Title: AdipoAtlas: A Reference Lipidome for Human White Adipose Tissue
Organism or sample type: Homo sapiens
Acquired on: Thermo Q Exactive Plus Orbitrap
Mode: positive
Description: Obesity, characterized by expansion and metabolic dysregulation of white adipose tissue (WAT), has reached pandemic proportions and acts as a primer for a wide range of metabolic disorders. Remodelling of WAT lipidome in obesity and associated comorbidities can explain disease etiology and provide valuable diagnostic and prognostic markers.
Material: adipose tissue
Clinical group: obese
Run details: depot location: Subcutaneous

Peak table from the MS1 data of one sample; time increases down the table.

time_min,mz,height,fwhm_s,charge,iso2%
12.16,219.135,2.5e6,2,1,19
12.16,233.151,2.5e6,2,-,-
12.16,183.124,2.4e6,2,-,-
12.16,208.119,2.4e6,2,1,9
12.16,164.093,2.3e6,2,-,-
12.16,191.129,2.3e6,2,1,41
12.16,218.140,2.1e6,2,-,-
12.16,181.145,2.1e6,2,-,-
12.16,155.093,2.0e6,2,-,-
12.16,164.118,1.9e6,4,1,55
12.16,193.109,1.8e6,3,1,-
12.16,208.156,1.8e6,3,-,-
12.16,166.109,1.7e6,3,-,-
12.16,220.156,1.7e6,2,1,-
12.16,169.145,1.7e6,4,-,-
12.16,156.113,1.6e6,3,1,-
12.16,194.104,1.6e6,2,-,-
12.16,195.124,1.6e6,2,-,-
12.16,245.151,1.6e6,2,1,-
12.16,229.120,1.6e6,2,1,14
12.16,168.113,1.6e6,2,-,-
12.16,183.088,1.5e6,2,-,-
12.16,205.120,1.5e6,2,-,-
12.16,206.104,1.4e6,3,1,-
12.16,193.145,1.4e6,2,-,-
12.16,222.135,1.4e6,2,-,-
12.16,221.151,1.4e6,2,-,-
12.16,184.108,1.4e6,2,-,-
12.16,243.135,1.4e6,2,-,-
12.16,171.124,1.4e6,2,-,-
12.16,154.134,1.3e6,3,-,-
12.16,220.119,1.3e6,2,-,-
12.16,258.146,1.3e6,2,-,-
12.16,247.167,1.2e6,2,-,-
12.16,272.162,1.2e6,2,-,-
12.16,196.156,1.2e6,2,-,-
12.16,210.135,1.1e6,3,-,-
12.16,223.119,1.1e6,2,-,-
12.16,185.103,1.1e6,2,-,-
12.16,170.093,1.1e6,3,-,-
12.16,270.146,1.1e6,2,-,-
12.16,197.103,1.1e6,2,-,-
12.16,203.104,1.0e6,2,-,-
12.16,196.119,1.0e6,2,-,-
12.16,214.109,1.0e6,4,1,-
12.16,232.156,1.0e6,2,-,-
12.16,166.134,1.0e6,3,-,-
12.16,230.140,9.9e5,2,-,-
12.16,235.167,9.9e5,2,-,-
12.16,234.135,9.6e5,2,-,-
12.16,207.124,9.6e5,2,-,-
12.16,197.140,9.4e5,2,-,-
12.16,203.129,9.1e5,2,-,-
12.16,249.146,8.9e5,2,-,-
12.16,205.109,8.8e5,2,-,-
12.16,205.145,8.8e5,2,-,-
12.16,259.167,8.8e5,2,-,-
12.16,152.093,8.6e5,2,-,-
12.16,224.114,8.6e5,2,-,-
12.16,211.119,8.5e5,2,-,-
12.16,209.103,8.4e5,2,-,-
12.16,209.140,8.2e5,2,-,-
12.16,235.130,8.2e5,2,-,-
12.16,257.151,8.2e5,2,-,-
12.16,233.115,8.2e5,2,-,-
12.16,232.120,8.1e5,2,-,-
12.16,225.135,8.1e5,2,-,-
12.16,260.162,8.1e5,2,-,-
12.16,215.104,8.0e5,2,-,-
12.16,228.125,7.9e5,2,-,-
12.16,224.151,7.9e5,2,-,-
12.16,247.130,7.9e5,2,-,-
12.16,170.129,7.8e5,2,-,-
12.16,256.131,7.8e5,2,-,-
12.16,207.135,7.6e5,2,-,-
12.16,180.088,7.6e5,2,-,-
12.16,182.140,7.3e5,2,-,-
12.16,236.151,7.2e5,2,-,-
12.16,286.178,7.2e5,2,-,-
12.16,244.131,7.1e5,2,-,-
12.16,255.135,7.0e5,2,-,-
12.16,274.178,7.0e5,2,-,-
12.16,176.118,6.8e5,2,-,-
12.16,246.146,6.5e5,2,-,-
12.16,222.171,6.5e5,2,-,-
12.16,238.130,6.3e5,2,-,-
12.16,261.146,6.2e5,2,-,-
12.16,297.157,6.1e5,2,-,-
12.16,236.114,5.9e5,2,-,-
12.16,234.171,5.9e5,2,-,-
12.16,195.161,5.9e5,3,-,-
12.16,196.108,5.7e5,2,-,-
12.16,284.162,5.7e5,2,-,-
12.16,182.104,5.7e5,2,-,-
12.16,246.135,5.6e5,2,-,-
12.16,222.099,5.6e5,3,-,-
12.16,248.151,5.5e5,3,-,-
12.16,259.130,5.5e5,2,-,-
12.16,263.162,5.4e5,2,-,-
12.16,274.141,5.3e5,3,-,-
